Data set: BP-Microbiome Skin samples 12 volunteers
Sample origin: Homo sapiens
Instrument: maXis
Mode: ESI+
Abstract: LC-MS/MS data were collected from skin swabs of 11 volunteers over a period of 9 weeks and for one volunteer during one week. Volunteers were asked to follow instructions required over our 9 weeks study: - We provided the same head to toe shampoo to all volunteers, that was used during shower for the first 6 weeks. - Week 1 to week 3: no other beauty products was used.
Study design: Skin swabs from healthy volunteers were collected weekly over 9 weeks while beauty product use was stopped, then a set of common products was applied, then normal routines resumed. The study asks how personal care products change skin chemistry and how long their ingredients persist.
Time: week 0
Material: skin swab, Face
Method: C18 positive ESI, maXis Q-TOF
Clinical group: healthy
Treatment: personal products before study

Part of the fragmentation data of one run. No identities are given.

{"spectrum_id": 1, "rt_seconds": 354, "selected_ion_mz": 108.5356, "data": [[87.007,31],[98.512,100],[101.013,44]]}

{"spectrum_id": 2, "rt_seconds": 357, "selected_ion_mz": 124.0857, "data": [[94.031,26],[105.042,16],[124.085,100]]}

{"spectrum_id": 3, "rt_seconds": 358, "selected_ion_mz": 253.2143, "data": [[83.048,50],[83.087,58],[97.102,65],[109.065,65],[111.117,52],[121.099,45],[123.116,53],[124.120,57],[133.099,67],[135.112,56],[137.129,100],[150.130,50],[152.979,62],[154.134,51],[161.131,64],[172.095,69],[176.172,55],[194.078,54],[195.168,47],[211.013,47],[217.191,45],[218.194,61],[219.212,49],[222.120,48],[232.075,64],[235.203,58],[236.209,59],[237.221,55]]}

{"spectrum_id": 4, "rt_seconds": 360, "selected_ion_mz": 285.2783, "data": [[93.071,37],[135.043,50],[151.975,45],[154.031,33],[175.197,42],[191.181,31],[201.072,37],[205.192,36],[233.191,37],[238.015,31],[240.093,34],[263.967,29],[266.892,43],[283.086,39],[285.275,100]]}

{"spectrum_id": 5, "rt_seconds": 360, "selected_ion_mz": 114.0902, "data": [[81.997,6],[114.091,100]]}

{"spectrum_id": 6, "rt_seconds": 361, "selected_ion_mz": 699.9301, "data": [[133.090,26],[134.083,20],[146.112,22],[191.002,22],[196.125,23],[227.200,100],[228.204,23],[228.215,30],[229.198,20],[233.914,20],[266.071,19],[333.957,24],[375.187,21],[376.197,23],[379.287,23],[429.190,22],[468.926,20],[478.849,22],[521.757,23],[664.230,19],[666.953,20],[688.926,20],[689.429,22],[691.423,31],[691.909,22],[692.418,25],[693.938,21],[697.451,22]]}

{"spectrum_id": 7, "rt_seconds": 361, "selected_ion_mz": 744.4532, "data": [[89.056,28],[109.059,35],[117.095,28],[133.087,37],[137.102,29],[143.111,32],[145.051,26],[150.964,29],[221.132,31],[227.198,100],[228.204,45],[349.192,27],[371.147,30],[399.719,33],[451.793,30],[518.280,27],[542.206,30],[580.321,30],[651.341,28],[681.291,31],[696.957,42],[732.953,40],[735.433,82],[736.454,27],[740.424,26],[741.471,39],[741.999,27],[744.458,57]]}

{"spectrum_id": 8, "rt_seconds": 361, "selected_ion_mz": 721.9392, "data": [[96.087,25],[133.084,27],[177.106,24],[181.085,22],[195.119,22],[218.124,24],[221.144,25],[227.087,30],[227.198,100],[228.204,26],[230.020,24],[233.066,22],[243.118,40],[265.047,23],[265.092,23],[301.177,23],[319.175,22],[429.206,26],[484.280,25],[573.302,25],[619.393,24],[711.067,31],[711.484,22],[713.435,67],[713.919,26],[719.469,23],[719.510,28],[721.931,32]]}

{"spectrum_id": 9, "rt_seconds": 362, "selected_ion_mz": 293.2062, "data": [[109.100,39],[133.100,41],[169.982,26],[175.144,39],[211.883,35],[245.959,27],[246.995,46],[271.032,32],[277.190,10],[277.833,27],[293.205,100]]}

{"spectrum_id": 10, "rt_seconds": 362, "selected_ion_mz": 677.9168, "data": [[89.063,28],[95.086,18],[109.030,22],[133.084,22],[134.088,20],[177.115,24],[215.014,20],[221.138,27],[227.199,100],[228.203,31],[245.137,20],[315.128,18],[343.174,17],[345.151,17],[351.287,18],[370.202,17],[403.252,19],[407.214,19],[479.232,19],[496.306,18],[521.258,24],[533.286,26],[654.312,20],[665.157,21],[666.924,21],[669.404,23],[670.917,18],[677.915,51]]}

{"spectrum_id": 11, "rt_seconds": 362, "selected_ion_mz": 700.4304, "data": [[97.101,14],[133.083,19],[135.098,14],[151.091,16],[175.092,19],[221.132,20],[227.200,100],[243.127,15],[263.154,17],[276.158,17],[279.229,14],[287.181,15],[310.746,15],[329.687,15],[373.172,19],[414.183,16],[419.244,14],[469.326,14],[511.554,16],[585.976,15],[600.852,15],[636.384,17],[678.409,18],[680.394,14],[689.447,16],[691.910,14],[691.960,28],[698.548,14]]}

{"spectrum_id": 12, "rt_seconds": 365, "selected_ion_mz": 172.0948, "data": [[89.939,37],[114.088,40],[130.937,51],[130.965,92],[131.931,43],[140.946,37],[148.973,42],[149.090,12],[153.127,30],[155.069,31],[164.096,45],[172.096,100]]}

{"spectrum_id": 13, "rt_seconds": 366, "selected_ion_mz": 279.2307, "data": [[81.067,30],[93.073,26],[95.084,25],[109.065,34],[109.103,39],[112.990,28],[117.078,31],[141.085,27],[147.115,34],[155.145,37],[159.115,28],[165.160,30],[167.109,39],[173.136,33],[177.118,33],[178.128,24],[181.122,36],[195.136,22],[201.162,38],[210.145,33],[223.069,43],[223.165,35],[232.248,27],[237.136,35],[243.893,31],[261.224,35],[265.821,33],[279.229,100]]}

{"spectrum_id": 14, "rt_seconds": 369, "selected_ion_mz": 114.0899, "data": [[96.079,46],[114.091,100]]}

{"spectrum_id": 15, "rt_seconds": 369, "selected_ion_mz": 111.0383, "data": [[87.011,97],[91.025,76],[97.025,95],[98.006,87],[99.011,100],[100.098,32],[100.953,32],[102.074,81]]}

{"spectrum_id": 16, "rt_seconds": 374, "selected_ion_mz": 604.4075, "data": [[133.086,22],[137.104,18],[148.094,17],[188.071,19],[195.063,17],[230.123,18],[232.827,14],[255.160,15],[263.893,23],[294.241,23],[296.226,16],[297.243,15],[332.099,16],[333.142,80],[334.150,28],[350.807,15],[375.249,14],[378.089,17],[432.139,16],[468.062,20],[485.349,17],[501.337,14],[540.163,16],[558.154,14],[561.358,28],[562.388,15],[597.034,15],[604.408,100]]}

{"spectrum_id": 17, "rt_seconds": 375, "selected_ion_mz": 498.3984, "data": [[115.111,67],[133.098,49],[134.088,42],[162.090,47],[173.149,100],[175.131,67],[185.112,35],[191.179,61],[201.134,39],[231.200,45],[251.181,43],[268.909,43],[283.150,61],[289.232,45],[289.937,34],[309.144,46],[314.888,49],[323.179,36],[333.198,38],[335.230,38],[382.819,40],[393.188,39],[429.070,48],[439.235,42],[481.369,52],[482.386,41],[495.302,34],[496.267,42]]}

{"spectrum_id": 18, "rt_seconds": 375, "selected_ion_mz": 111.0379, "data": [[88.023,64],[96.005,47],[97.027,100],[101.902,14]]}

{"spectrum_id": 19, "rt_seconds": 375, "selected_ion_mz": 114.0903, "data": [[91.006,24],[114.091,100]]}

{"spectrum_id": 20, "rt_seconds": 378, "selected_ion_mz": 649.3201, "data": [[139.062,9],[140.067,9],[166.101,17],[167.043,11],[193.152,9],[209.120,12],[253.214,12],[260.003,12],[283.163,14],[287.138,10],[309.168,9],[309.234,11],[321.149,10],[359.864,10],[365.140,10],[366.138,11],[380.679,10],[385.211,9],[427.211,9],[452.326,11],[529.362,14],[530.377,11],[581.682,11],[646.363,19],[646.884,10],[647.339,10],[647.410,11],[649.320,100]]}

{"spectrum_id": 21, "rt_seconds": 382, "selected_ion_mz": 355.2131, "data": [[99.113,42],[107.070,100],[113.077,34],[141.017,30],[185.111,36],[188.030,39],[193.154,25],[205.035,26],[211.166,22],[213.138,32],[241.122,23],[242.288,30],[245.221,38],[248.820,24],[263.089,26],[275.259,26],[279.964,21],[296.319,14],[309.217,27],[310.322,33],[315.139,31],[319.238,18],[322.208,30],[332.161,24],[332.302,28],[337.267,32],[338.221,21],[349.352,23]]}

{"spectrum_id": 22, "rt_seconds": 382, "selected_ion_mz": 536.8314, "data": [[99.115,14],[114.092,11],[133.085,23],[177.107,12],[220.134,13],[221.132,14],[227.199,100],[228.198,25],[230.213,12],[236.096,11],[240.114,12],[321.199,15],[324.933,12],[336.877,14],[337.179,12],[337.696,11],[340.165,11],[344.228,15],[351.190,12],[365.219,11],[375.201,11],[459.324,14],[506.303,11],[518.249,11],[525.834,12],[528.315,13],[529.343,16],[536.837,20]]}

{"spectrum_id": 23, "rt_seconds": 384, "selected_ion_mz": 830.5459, "data": [[98.097,6],[99.048,9],[113.058,9],[134.084,6],[135.091,7],[155.069,7],[156.070,6],[172.010,7],[175.089,6],[175.129,6],[183.172,6],[227.200,100],[228.205,17],[269.053,7],[349.267,8],[381.781,6],[457.146,6],[510.481,7],[513.062,5],[513.328,6],[540.722,7],[547.167,8],[661.789,6],[727.312,6],[736.050,5],[813.535,6],[814.513,5],[830.545,42]]}

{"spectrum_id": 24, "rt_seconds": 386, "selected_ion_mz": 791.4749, "data": [[187.107,6],[218.165,10],[227.199,20],[228.209,10],[302.970,8],[332.338,9],[345.166,8],[390.873,8],[404.319,6],[429.292,7],[434.030,6],[443.205,9],[495.133,7],[563.105,7],[565.192,9],[591.287,6],[646.070,6],[654.053,6],[663.067,8],[674.418,8],[676.893,7],[696.648,8],[719.990,8],[760.454,9],[761.578,6],[767.008,7],[787.523,15],[791.480,100]]}

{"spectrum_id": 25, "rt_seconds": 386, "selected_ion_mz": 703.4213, "data": [[177.118,5],[217.103,5],[227.191,5],[255.221,5],[300.843,5],[310.144,6],[376.158,5],[377.196,5],[381.151,6],[415.204,6],[424.339,6],[428.292,5],[435.916,7],[444.207,5],[503.239,5],[537.126,8],[545.145,5],[546.176,5],[580.958,6],[602.779,6],[611.478,10],[643.057,5],[669.409,8],[698.932,5],[699.432,5],[700.121,7],[701.427,7],[703.424,100]]}

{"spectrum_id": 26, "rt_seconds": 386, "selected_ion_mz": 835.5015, "data": [[89.060,34],[186.108,33],[226.186,24],[227.202,74],[228.207,23],[229.209,44],[271.222,33],[329.160,24],[341.266,26],[371.220,29],[377.219,26],[398.258,24],[402.247,24],[439.180,23],[497.121,32],[501.969,26],[538.302,28],[576.358,24],[624.564,31],[628.864,30],[651.351,23],[657.917,27],[710.813,32],[819.873,32],[831.538,31],[832.598,25],[833.143,35],[835.510,100]]}

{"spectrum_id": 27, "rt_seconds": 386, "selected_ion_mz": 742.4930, "data": [[106.000,11],[156.070,12],[190.091,23],[227.165,19],[227.200,100],[228.202,27],[239.151,15],[283.170,15],[316.333,14],[317.217,17],[344.922,12],[367.217,14],[372.178,14],[431.185,12],[443.206,19],[489.135,13],[502.218,13],[525.693,14],[566.265,12],[621.815,13],[629.193,16],[683.047,12],[683.218,13],[699.206,12],[725.461,17],[726.941,15],[739.484,19],[742.495,38]]}

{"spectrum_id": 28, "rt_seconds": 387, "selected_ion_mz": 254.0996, "data": [[81.067,53],[97.100,44],[133.105,45],[138.907,25],[161.130,41],[164.149,48],[172.095,100],[186.116,48],[193.940,23],[194.076,36],[207.210,25],[209.037,13],[231.942,41],[237.218,36],[254.099,81]]}

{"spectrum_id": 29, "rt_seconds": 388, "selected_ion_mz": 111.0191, "data": [[74.932,46],[79.017,87],[87.002,42],[87.999,23],[88.021,78],[88.999,27],[89.022,39],[93.888,12],[96.007,42],[97.007,38],[97.027,100],[97.993,41],[98.012,40],[99.014,76],[99.046,18],[99.861,9],[102.006,41],[102.032,40],[106.010,44],[106.033,39],[107.017,35],[109.017,38]]}

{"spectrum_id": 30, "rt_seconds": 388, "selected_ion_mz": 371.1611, "data": [[88.073,39],[147.120,37],[186.084,15],[205.012,34],[227.198,36],[229.117,23],[268.258,27],[268.284,37],[301.212,34],[306.319,23],[328.180,30],[332.850,46],[335.099,14],[336.268,23],[340.260,15],[346.201,34],[348.220,13],[351.145,20],[351.869,34],[353.986,26],[357.999,12],[367.865,35],[369.208,34],[369.265,18],[369.385,31],[371.161,100]]}
